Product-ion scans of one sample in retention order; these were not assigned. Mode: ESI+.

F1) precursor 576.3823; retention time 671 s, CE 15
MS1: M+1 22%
(122.9264,100) (530.5311,67) (406.1781,65) (400.7822,61)
(576.3903,59) (226.9473,53) (348.0077,49) (536.3711,45)
(397.1392,39) (532.3613,39) (559.2922,39) (112.8916,33)
(186.9949,31) (218.0769,29)

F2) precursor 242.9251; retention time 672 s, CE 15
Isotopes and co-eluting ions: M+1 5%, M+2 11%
(157.0899,100) (155.0721,78) (124.0888,59) (118.0674,57)
(199.0881,56) (206.1960,54) (227.2189,52) (160.1068,50)
(145.0894,44) (212.1451,43) (170.0771,39) (214.1609,39)
(227.1174,39) (183.0531,37) (216.1588,35) (203.1359,31)
(202.1232,30) (203.9289,28) (106.9088,26)

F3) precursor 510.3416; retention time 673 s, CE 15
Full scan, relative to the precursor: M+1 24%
(510.3428,100) (485.2835,15) (226.0492,9) (147.9854,9)
(495.3504,9) (484.0251,8) (377.4101,8) (482.8828,8)
(417.9264,8) (207.1300,6) (247.9317,6) (414.6911,6)
(483.2731,6) (170.1540,6) (279.3435,6) (276.1510,6)
(356.8579,5) (164.0882,5) (397.2379,5) (139.0744,5)
(337.2507,5) (348.7678,5)

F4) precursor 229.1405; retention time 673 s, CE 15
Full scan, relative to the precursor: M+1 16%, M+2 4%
(160.1037,100) (175.1353,96) (174.1060,73) (147.0609,67)
(150.0798,67) (216.1592,67) (187.1308,58) (215.1514,54)
(133.9573,49) (188.0957,48) (158.0975,42) (175.0842,42)
(104.0482,37) (144.0828,37) (169.0802,37) (174.1254,37)
(212.1035,37) (190.1210,33) (170.0756,31) (128.0502,29)
(160.0917,29) (115.0556,27)

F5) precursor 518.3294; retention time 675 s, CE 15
(155.1049,100) (383.1504,95) (283.0523,81) (460.4479,67)
(147.0679,64) (493.1775,62) (282.2880,57) (392.1590,57)
(381.2140,48) (448.1560,48) (465.1450,45) (123.1157,43)
(421.2030,43) (299.3651,36) (481.0399,36) (248.8698,33)

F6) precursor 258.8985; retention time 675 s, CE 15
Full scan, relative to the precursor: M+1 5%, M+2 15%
(121.0849,100) (223.8563,86) (179.1210,64) (156.0808,62)
(129.0433,55) (174.1032,50) (186.1062,48) (145.0920,45)
(147.1049,43) (162.0857,43) (164.0966,43) (122.9244,40)
(131.0847,36)

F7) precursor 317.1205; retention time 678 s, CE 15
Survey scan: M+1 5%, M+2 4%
(317.1172,100) (231.1495,57) (247.0732,41) (240.1130,37)
(184.8912,31) (260.1613,31) (202.1269,27) (234.1665,25)
(261.1309,25) (279.0455,25) (147.0900,24) (165.0181,24)
(219.0834,24) (184.1044,20) (164.1449,18) (266.1352,18)
(228.2551,17)

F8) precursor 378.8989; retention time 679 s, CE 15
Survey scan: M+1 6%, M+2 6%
(188.0050,100) (195.0016,75) (187.1087,72) (323.3287,69)
(200.2331,62) (311.1274,62) (266.1092,50) (338.3048,47)

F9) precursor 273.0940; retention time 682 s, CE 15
(231.1621,100) (173.0732,88) (130.0778,71) (160.1126,69)
(188.2223,69) (124.0888,67) (175.1101,61) (122.0602,60)
(189.1169,55) (158.0940,52) (216.1454,52) (173.0915,48)
(160.0866,45) (162.1006,45) (230.0990,43) (246.1358,40)
(169.0766,38) (128.9817,36) (145.1134,36) (185.1024,36)
(260.1434,36) (261.0748,36)

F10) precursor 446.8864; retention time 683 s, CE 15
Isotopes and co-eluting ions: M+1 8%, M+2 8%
(226.9520,100) (321.1362,89) (425.8050,85) (426.2145,62)
(106.9501,60) (379.7803,55) (234.7416,53) (295.0082,51)
(135.1159,47) (106.9294,45) (188.2353,40) (319.1346,40)
(207.0343,36) (119.0478,34) (166.0604,32) (443.9975,28)
(399.1533,26)

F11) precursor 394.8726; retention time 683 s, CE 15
(357.1432,100) (267.1006,69) (303.2309,61) (122.9229,48)
(377.2200,44) (285.1703,37) (254.1270,35) (142.9345,31)
(355.1518,26)

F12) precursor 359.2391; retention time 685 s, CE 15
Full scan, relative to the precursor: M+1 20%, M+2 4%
(359.2410,100) (293.7070,15) (146.1656,11) (323.7134,11)
(130.0678,10) (237.8830,10) (293.0699,9) (202.1163,9)
(342.9377,8) (135.1040,7) (182.1129,7) (276.2075,6)
(346.3032,6) (343.2168,6) (251.1556,5) (313.1961,5)
(273.1809,5) (121.0846,4) (296.9126,4) (328.6709,4)

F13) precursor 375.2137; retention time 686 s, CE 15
(265.2391,100) (149.1184,93) (258.9998,93) (187.0518,83)
(257.2428,79) (192.1220,69) (293.2091,60) (320.0727,52)
(186.0242,48) (294.1318,43) (207.0941,40) (375.2177,33)

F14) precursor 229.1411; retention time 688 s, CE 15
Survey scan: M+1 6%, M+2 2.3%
(149.0818,100) (107.0120,92) (147.0941,82) (145.0819,80)
(148.0660,80) (152.0638,73) (189.1162,73) (144.0549,71)
(141.0696,69) (144.0784,69) (133.0101,61) (151.1757,57)
(144.9523,55) (169.0642,53) (155.0611,51) (117.0652,47)
(217.1579,47) (126.9587,45) (197.1710,45) (227.0853,45)
(123.0901,45) (119.9604,43)

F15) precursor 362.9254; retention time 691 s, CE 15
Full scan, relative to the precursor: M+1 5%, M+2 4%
(168.9870,100) (219.1221,57) (182.1317,31)

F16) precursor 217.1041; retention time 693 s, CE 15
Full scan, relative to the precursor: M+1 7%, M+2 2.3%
(192.1480,100) (156.9203,84) (134.0980,75) (189.0437,73)
(177.1143,61) (195.8297,61) (158.0255,55) (121.0894,45)
(187.1230,43) (204.1117,43) (215.0558,43) (132.0829,39)
(148.0857,39) (134.0813,38) (122.0955,36) (128.0635,36)
(158.8618,36) (163.0847,36) (119.0864,34) (217.1064,32)

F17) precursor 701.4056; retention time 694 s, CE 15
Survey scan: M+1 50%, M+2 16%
(701.4047,100) (226.9511,5) (606.1476,5) (538.6547,4)
(626.6896,4) (471.9392,3) (264.8487,3) (658.0958,3)
(446.6953,3) (494.5168,3) (571.9780,2) (112.8961,2)
(407.9822,2) (122.9241,2) (514.7816,2) (684.3900,2)
(569.0970,2) (406.8223,2) (554.7535,2) (304.0211,2)
(628.6145,2) (229.0804,2)

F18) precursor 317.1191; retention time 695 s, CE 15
(317.1225,100) (241.0951,34) (300.1809,32) (107.0709,25)
(170.9445,22) (187.1024,16) (210.0781,16) (163.0428,14)
(280.1681,13) (192.0299,12) (223.0939,11) (265.0146,11)

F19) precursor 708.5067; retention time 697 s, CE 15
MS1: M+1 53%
(187.0966,100) (495.2588,90) (496.2673,63) (663.4528,58)
(607.3860,41) (552.3312,27) (383.1392,26) (608.3854,22)
(439.2072,22) (439.1964,20) (327.0698,19) (664.4581,15)
(106.9511,15) (312.1658,14) (551.3336,14) (440.2039,14)
(609.3950,11) (631.2206,11) (328.1229,11) (559.6728,10)
(664.4432,9) (482.1469,9)

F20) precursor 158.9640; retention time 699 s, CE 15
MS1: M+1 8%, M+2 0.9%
(115.0566,100) (128.0527,90) (147.1207,69) (133.0810,57)
(117.0567,48) (116.0602,45) (157.0844,45) (130.0653,39)

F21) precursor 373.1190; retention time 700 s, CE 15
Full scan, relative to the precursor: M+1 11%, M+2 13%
(275.1728,100) (201.0387,81) (267.0062,65) (176.0972,58)
(197.1240,54)

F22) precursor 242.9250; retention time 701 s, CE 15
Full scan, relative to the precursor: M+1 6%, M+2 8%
(128.9642,100) (182.0756,98) (212.1780,87) (195.9263,83)
(163.0929,80) (158.2039,80) (198.1055,74) (160.0899,70)
(105.0559,69) (128.8577,67) (160.1096,67) (124.0862,65)
(167.0594,65) (193.9350,63) (240.8824,63) (173.0854,61)
(193.8438,61) (128.1427,57) (134.9685,57) (188.1134,57)
(227.2517,57) (172.2098,54)

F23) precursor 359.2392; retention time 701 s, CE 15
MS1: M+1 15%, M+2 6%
(359.2383,100) (211.2256,11) (312.2335,10) (332.9380,10)
(315.1419,9) (344.3882,9) (271.1887,8) (225.0333,8)
(335.9036,8) (233.2564,7) (166.1100,7) (170.1596,6)
(249.8999,6) (106.0572,6) (194.9693,5) (288.0526,5)
(292.9772,5) (278.0818,5) (240.1741,5) (263.8223,5)
(288.0156,5) (316.1381,5)

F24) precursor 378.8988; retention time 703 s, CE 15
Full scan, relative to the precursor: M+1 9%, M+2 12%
(374.1412,100) (336.0879,80) (159.1510,71) (210.0114,66)
(344.0685,66) (288.9397,63) (196.1418,41) (339.1745,37)

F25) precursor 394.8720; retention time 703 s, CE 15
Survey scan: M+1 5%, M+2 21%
(357.1474,100) (355.1511,46) (323.1493,31) (147.0626,29)
(172.0603,22) (355.9288,20) (339.1679,18) (310.2077,17)
(341.1997,13) (189.1019,11) (260.1182,11) (366.1716,10)

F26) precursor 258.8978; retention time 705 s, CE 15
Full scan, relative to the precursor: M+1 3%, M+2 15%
(227.2695,100) (134.0939,92) (214.0957,90) (124.9227,85)
(138.1003,75) (228.1746,67) (252.9425,65) (164.1162,62)
(253.0084,55) (122.0636,50) (211.8857,48) (185.1098,43)
(117.0721,40) (206.1149,40) (109.0535,39) (210.0390,38)
(144.0815,35) (160.1022,35) (242.1850,35)

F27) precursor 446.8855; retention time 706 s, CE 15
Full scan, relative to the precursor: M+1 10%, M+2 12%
(106.9505,100) (149.0232,73) (404.1943,63) (174.9363,36)
(398.2537,36) (237.0311,35) (135.1127,30) (376.2509,27)
(255.7915,24) (121.0279,24) (405.8156,22)

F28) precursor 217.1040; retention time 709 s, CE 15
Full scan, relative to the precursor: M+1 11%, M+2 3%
(123.0799,100) (158.0960,90) (159.8322,88) (133.0776,85)
(146.0835,80) (137.1066,78) (146.0956,66) (179.0741,61)
(108.0675,54) (157.0789,54) (194.9474,54) (125.1675,51)
(189.0857,51) (201.0901,51) (104.9874,49) (189.1528,48)
(161.8315,46) (171.1352,46) (174.0536,46) (204.9886,44)
(173.1087,41) (208.8487,41)

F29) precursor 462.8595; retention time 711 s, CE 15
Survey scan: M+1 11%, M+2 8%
(316.1247,100) (176.9375,71) (122.9223,66) (434.8464,48)
(273.7173,43) (232.0969,38) (330.1888,34) (192.9093,31)
(242.9190,31) (174.9379,30) (242.8434,30) (200.8620,28)
(106.9495,25) (226.2143,25) (331.1219,25) (427.2089,25)
(198.9969,23)

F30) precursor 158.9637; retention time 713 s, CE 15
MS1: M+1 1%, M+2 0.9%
(129.0604,100) (118.0526,81) (120.0805,69) (122.0815,58)
(130.0662,52) (117.0579,47) (118.0672,41) (143.0720,33)
(131.0691,28)

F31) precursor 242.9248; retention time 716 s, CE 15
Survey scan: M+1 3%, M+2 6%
(116.8958,100) (220.1815,92) (157.0898,84) (226.0983,84)
(145.8457,76) (194.2422,74) (100.9402,69) (119.0723,63)
(136.1823,63) (159.0893,55) (207.8885,53) (126.1004,53)
(117.9101,50) (122.9442,50) (185.8316,50) (226.1410,47)
(136.0568,45) (163.1030,45) (230.0784,45) (126.0256,42)
(140.9895,42) (199.1111,42)

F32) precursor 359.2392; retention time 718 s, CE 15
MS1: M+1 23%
(359.2389,100) (205.1973,9) (254.0978,6) (170.0964,6)
(185.1169,6) (197.1102,5) (315.1379,5) (268.8472,4)
(158.9636,4) (191.0425,3) (240.2656,3) (316.1862,3)
(195.1208,3) (313.1990,3) (150.0663,3) (218.0198,3)
(264.2817,2)

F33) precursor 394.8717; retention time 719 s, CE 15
(244.2018,100) (226.0790,87) (122.9228,77) (378.2193,77)
(352.3506,70) (101.0404,66) (351.1121,63) (174.1021,53)
(287.1766,50) (313.1714,50) (357.1508,50) (335.7035,47)

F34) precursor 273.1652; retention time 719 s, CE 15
(273.1651,100) (141.0713,21) (115.0594,16) (258.1551,15)
(143.1085,12) (231.0830,11) (162.1037,10) (219.0606,10)
(185.0724,9) (119.0602,9) (194.9040,8) (188.1024,8)
(174.0921,7) (212.1070,7) (214.1365,7) (135.0025,7)
(216.1747,7) (229.1712,7)

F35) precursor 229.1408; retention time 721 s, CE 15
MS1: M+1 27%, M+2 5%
(229.1410,100) (173.1174,74) (181.7838,68) (148.0859,67)
(106.1396,60) (217.2103,53) (187.1124,50) (106.0544,47)
(160.0921,39) (200.1435,38) (203.9371,38) (116.0834,35)
(191.0423,35) (227.1001,35) (103.1168,34) (150.1287,33)
(186.0518,33) (192.0021,33) (129.0975,33) (147.0810,30)
(158.0940,30) (105.9988,29)

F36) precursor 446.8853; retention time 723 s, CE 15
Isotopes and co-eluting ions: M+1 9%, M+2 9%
(419.4241,100) (366.7101,82) (245.1925,68) (242.9209,62)
(224.9493,56) (412.6795,47) (244.0179,44) (422.4831,44)
(178.1497,41) (184.9757,41)

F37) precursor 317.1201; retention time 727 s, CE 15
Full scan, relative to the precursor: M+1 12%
(317.1156,100) (317.1233,80) (205.9946,54) (164.0630,50)
(157.0812,45) (233.0921,42) (219.9226,39) (120.0802,33)
(184.1394,33) (144.0802,29) (103.0540,28) (184.8836,22)
(302.1305,22)

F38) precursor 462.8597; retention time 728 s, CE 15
(122.9228,100) (122.9278,53) (135.0026,53) (423.2481,50)
(457.8969,50) (190.9180,41) (360.1677,41) (158.9635,40)
(327.0984,34) (355.1048,29) (222.1868,29) (123.9253,28)
(236.0903,28) (254.0970,28) (161.0175,26) (327.9445,25)
(381.2642,24)

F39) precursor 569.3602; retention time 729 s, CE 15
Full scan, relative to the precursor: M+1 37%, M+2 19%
(569.3600,100) (228.2083,56) (353.7100,25) (335.3900,24)
(106.9494,22) (511.1464,21) (437.8616,19) (369.1488,18)
(408.7037,18) (274.9661,18) (311.0342,17) (198.8384,17)
(335.1962,17) (224.8729,16) (294.1943,16) (318.8657,16)
(265.7373,15) (539.0576,15) (221.2604,15) (283.0860,15)
(391.6922,15) (518.9423,15)

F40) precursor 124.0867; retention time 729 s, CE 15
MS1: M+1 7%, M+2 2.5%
(124.0856,100) (120.8431,21)

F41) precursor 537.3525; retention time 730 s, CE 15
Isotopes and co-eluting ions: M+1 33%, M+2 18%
(334.1039,100) (408.8399,87) (490.5516,85) (114.8913,75)
(427.9990,73) (336.0562,65) (281.0450,62) (480.2426,55)
(350.0693,53) (176.9224,50) (147.0307,45) (282.2805,40)
(445.3508,38) (230.0643,35) (281.0515,28)

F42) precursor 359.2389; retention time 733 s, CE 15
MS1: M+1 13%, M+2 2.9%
(359.2400,100) (344.8528,7) (354.2733,6) (156.0414,6)
(164.0937,6) (267.0550,5) (314.2804,4) (211.1090,4)
(185.1138,4) (135.1026,3) (276.7524,3) (184.1173,3)
(318.3858,3) (323.1946,3) (265.1016,3) (306.8709,3)
(328.9696,3)

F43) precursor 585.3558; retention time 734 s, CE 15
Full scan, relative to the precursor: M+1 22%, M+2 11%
(192.1008,100) (212.9330,93) (175.0321,78) (230.9336,78)
(508.9412,73) (585.3502,59) (178.9950,56) (295.1125,54)
(224.0544,51) (314.7643,51) (360.9353,51) (489.8436,51)
(561.0312,51) (280.9669,49) (375.0424,49) (324.9952,46)
(464.5240,46) (547.3260,46) (108.9476,44) (270.9226,41)
(184.8836,39) (188.9303,37)

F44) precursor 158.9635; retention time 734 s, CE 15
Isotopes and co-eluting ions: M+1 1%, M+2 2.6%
(131.0606,100) (145.0736,96) (120.0560,81) (134.0983,57)
(122.0727,34) (156.0791,32) (147.0889,28) (143.0721,26)

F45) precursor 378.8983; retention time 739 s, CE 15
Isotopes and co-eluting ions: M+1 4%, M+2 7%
(325.1220,100) (351.2603,77) (123.8819,71) (231.0366,71)
(298.9895,57) (213.1349,51) (201.0441,46) (205.1651,43)

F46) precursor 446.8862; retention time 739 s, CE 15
(421.1988,100) (432.7230,89) (280.2775,80) (201.9900,66)
(284.0784,55) (305.1511,52) (215.9947,48) (256.0281,45)
(312.9091,41) (327.9562,41) (250.9064,39) (313.0000,39)
(158.9229,36) (338.9599,36) (110.0606,34) (226.9522,34)
(403.3261,34)

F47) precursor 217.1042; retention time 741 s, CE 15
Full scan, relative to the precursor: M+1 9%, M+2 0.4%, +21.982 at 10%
(135.0925,100) (115.0536,84) (200.2053,75) (111.9090,64)
(189.1320,64) (143.0616,60) (158.0473,60) (122.0707,55)
(158.0748,55) (113.0982,49) (110.0701,47) (132.0795,42)
(144.0779,42) (177.0474,42) (122.0878,36) (124.0225,36)
(149.1238,36) (183.0879,36) (121.0883,36) (133.0735,36)
(146.0829,35) (176.1302,35)

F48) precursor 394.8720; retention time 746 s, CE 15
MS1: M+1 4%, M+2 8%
(357.1567,100) (267.2365,76) (297.1165,53) (200.1472,50)
(106.9500,40) (354.1741,39) (135.0017,34) (264.8174,34)
(203.1047,31) (336.2079,31) (334.1570,27) (315.1514,26)
(107.0578,23) (252.8503,23)

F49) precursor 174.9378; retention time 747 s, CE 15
(136.0209,100) (160.0858,58) (133.0762,53) (157.0932,49)
(108.0018,46) (136.0989,41) (105.0616,40) (159.1002,40)
(164.0396,40) (149.1072,33) (123.0914,32) (127.0572,32)
(143.0742,31) (121.0787,29) (147.0915,27) (135.0154,26)
(132.0796,25) (135.0917,25) (163.1098,24) (132.9600,23)
(159.0752,20) (137.1085,18)

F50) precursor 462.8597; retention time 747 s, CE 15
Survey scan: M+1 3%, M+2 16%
(122.9229,100) (174.1007,49) (433.1198,46) (106.9523,44)
(191.0243,32) (191.9163,25) (244.1277,25) (122.9299,20)
(420.4571,19) (135.9768,16) (161.0106,15)

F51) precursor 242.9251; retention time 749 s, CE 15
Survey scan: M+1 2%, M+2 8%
(197.1186,100) (203.9746,96) (160.9260,86) (220.9387,86)
(145.0762,84) (117.0720,69) (174.1272,67) (201.9010,65)
(203.0735,61) (225.9556,59) (183.1152,57) (214.1651,55)
(152.1710,53) (181.0066,53) (114.9091,53) (148.0784,51)
(149.0116,51) (235.1841,51) (182.9216,49) (222.1348,49)
(125.0522,48) (135.0475,47)

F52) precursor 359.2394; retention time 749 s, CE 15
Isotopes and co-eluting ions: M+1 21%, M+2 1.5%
(359.2395,100) (185.1287,9) (260.1041,6) (329.2557,6)
(232.1173,5) (243.1604,5) (320.7650,5) (316.1849,4)
(256.1531,4) (326.3741,4) (115.0543,4) (155.0744,4)
(186.0523,4) (253.0997,4) (236.1437,4) (102.9967,4)
(190.9982,4) (231.1196,4) (283.6961,4) (269.1342,3)
(102.9884,3) (339.2385,3)

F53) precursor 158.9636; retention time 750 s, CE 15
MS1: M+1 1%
(147.1713,100) (104.0480,97) (140.0491,82) (143.0562,82)
(118.0389,65) (106.0542,59) (147.0901,56) (143.0720,53)
(121.0748,50) (120.0575,47) (142.0634,47) (122.1105,44)
(130.0540,41)

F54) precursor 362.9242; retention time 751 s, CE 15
(322.2306,100) (269.1250,91) (108.0791,85) (197.7889,66)
(216.0892,61) (210.0916,49) (264.0269,49) (281.1480,49)
(182.1198,45)

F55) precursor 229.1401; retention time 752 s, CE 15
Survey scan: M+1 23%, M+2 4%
(204.9538,100) (167.0760,84) (191.0786,83) (105.9007,81)
(121.0730,64) (175.8208,55) (204.0350,54) (171.9632,51)
(198.7737,48) (166.8312,45) (216.8304,42) (106.0731,38)
(120.0826,38) (172.0883,38) (200.1219,38) (208.0179,38)
(157.0844,36) (174.1045,36) (229.1429,35) (140.0491,35)
(167.0597,35) (173.0773,35)

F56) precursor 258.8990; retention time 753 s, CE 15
(144.0813,100) (244.1436,100) (199.9092,97) (161.1063,82)
(173.2180,82) (203.1204,79) (203.1514,79) (186.1174,76)
(214.1588,74) (176.0822,59) (204.1432,59) (213.1812,59)
(179.1597,56) (245.1248,56) (162.1066,47) (202.1357,47)
(233.1336,44) (177.1273,41)

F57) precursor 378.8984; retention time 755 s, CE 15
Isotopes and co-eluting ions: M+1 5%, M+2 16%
(315.1865,100) (134.0713,69) (298.2416,67) (293.8040,63)
(167.0918,63) (167.0600,59) (286.1661,51) (241.0216,39)
(186.9920,39) (338.2249,33) (111.0797,31) (298.1298,31)

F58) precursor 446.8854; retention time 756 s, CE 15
(407.4915,100) (242.9276,66) (131.0394,38) (106.9482,38)
(111.0437,38) (189.0463,32) (396.9990,30) (177.0139,28)
(412.3132,28)

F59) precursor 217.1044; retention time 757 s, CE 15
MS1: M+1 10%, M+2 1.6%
(131.0717,100) (174.0648,83) (172.0656,78) (217.1021,78)
(175.0929,76) (123.0768,71) (128.1179,71) (163.0345,68)
(188.1203,63) (185.0700,61) (118.0657,56) (119.0599,54)
(163.0960,54) (179.1269,51) (147.0790,49) (202.1192,49)
(131.1170,46) (136.0859,46) (149.0687,46) (160.0847,46)
(180.8832,46) (204.1311,46)

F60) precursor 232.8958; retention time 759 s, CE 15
(174.1274,100) (162.0926,90) (206.1396,73) (159.1060,63)
(191.0663,63) (203.0736,60) (107.0590,55) (109.0649,55)
(219.1457,47) (136.0880,44) (173.1072,44) (175.0950,40)
(188.1175,40) (124.0887,39) (168.0680,39) (135.0826,37)
(162.1334,34) (221.1109,34) (160.0981,32) (178.1105,32)
(218.1592,29) (110.0693,28)

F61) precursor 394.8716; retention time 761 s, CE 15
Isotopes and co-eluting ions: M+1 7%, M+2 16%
(124.1195,100) (381.0339,87) (196.8556,85) (355.1827,77)
(121.1484,62) (204.2556,62) (133.0861,61) (110.0579,51)
(134.1168,51) (106.0640,50) (113.8942,49) (115.8696,49)
(365.1822,49) (122.9228,46) (251.9771,46) (342.7354,46)
(191.1576,38) (367.1375,38) (106.9516,36)

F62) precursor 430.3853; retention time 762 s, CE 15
(312.2865,100) (369.2326,92) (226.9519,89) (311.2956,77)
(247.1505,70) (262.9525,62) (404.3413,62) (184.9593,59)
(290.2482,51) (221.0730,41) (252.9508,41) (313.2900,41)
(311.2908,35)

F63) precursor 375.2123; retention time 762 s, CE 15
(251.8150,100) (292.2015,88) (147.9810,83) (349.1947,62)
(172.1124,52) (201.0510,46) (231.0997,46) (237.1086,42)
(305.1681,42) (184.9761,40) (285.1225,35) (125.9165,31)
(190.0317,31) (269.7851,29)

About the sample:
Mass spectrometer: Waters SYNAPT G2-S
